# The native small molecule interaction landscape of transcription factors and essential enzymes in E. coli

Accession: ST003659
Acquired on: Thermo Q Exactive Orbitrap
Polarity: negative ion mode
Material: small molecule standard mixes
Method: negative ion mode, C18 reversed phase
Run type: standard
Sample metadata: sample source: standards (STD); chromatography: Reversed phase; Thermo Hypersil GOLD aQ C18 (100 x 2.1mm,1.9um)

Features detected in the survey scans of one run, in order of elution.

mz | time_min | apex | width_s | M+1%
191.931 | 0.60 | 2.2e4 | 14 | -
191.994 | 0.61 | 7.6e4 | 26 | -
426.892 | 0.61 | 7.6e4 | 14 | -
512.845 | 0.61 | 6.5e4 | 10 | -
486.792 | 0.61 | 6.1e4 | 15 | -
320.911 | 0.61 | 5.9e4 | 31 | -
225.001 | 0.61 | 5.2e4 | 26 | -
196.969 | 0.61 | 5.1e4 | 27 | -
372.891 | 0.61 | 5.0e4 | 12 | -
456.817 | 0.61 | 5.0e4 | 16 | -
270.969 | 0.61 | 4.8e4 | 34 | -
426.905 | 0.61 | 4.8e4 | 10 | -
432.857 | 0.61 | 4.2e4 | 10 | -
292.913 | 0.61 | 4.2e4 | 16 | -
278.902 | 0.61 | 4.1e4 | 14 | -
498.801 | 0.61 | 3.9e4 | 12 | -
230.964 | 0.61 | 3.9e4 | 32 | -
302.913 | 0.61 | 3.8e4 | 12 | -
416.858 | 0.61 | 3.6e4 | 10 | -
378.869 | 0.61 | 3.5e4 | 27 | -
354.867 | 0.61 | 3.5e4 | 30 | -
470.793 | 0.61 | 3.4e4 | 32 | -
294.946 | 0.61 | 3.2e4 | 30 | -
388.862 | 0.61 | 3.1e4 | 12 | -
243.975 | 0.61 | 3.1e4 | 38 | -
257.954 | 0.61 | 3.0e4 | 27 | -
439.848 | 0.61 | 3.0e4 | 15 | -
282.936 | 0.61 | 2.9e4 | 13 | -
528.856 | 0.61 | 2.9e4 | 13 | -
490.825 | 0.61 | 2.9e4 | 11 | -
325.863 | 0.61 | 2.8e4 | 40 | -
418.867 | 0.61 | 2.7e4 | 15 | -
452.865 | 0.61 | 2.6e4 | 9 | -
294.955 | 0.61 | 2.5e4 | 11 | -
384.861 | 0.61 | 2.3e4 | 16 | -
206.893 | 0.61 | 2.3e4 | 9 | -
240.961 | 0.61 | 2.3e4 | 9 | -
310.914 | 0.61 | 2.3e4 | 9 | -
240.952 | 0.61 | 2.2e4 | 7 | -
430.888 | 0.61 | 2.0e4 | 7 | -
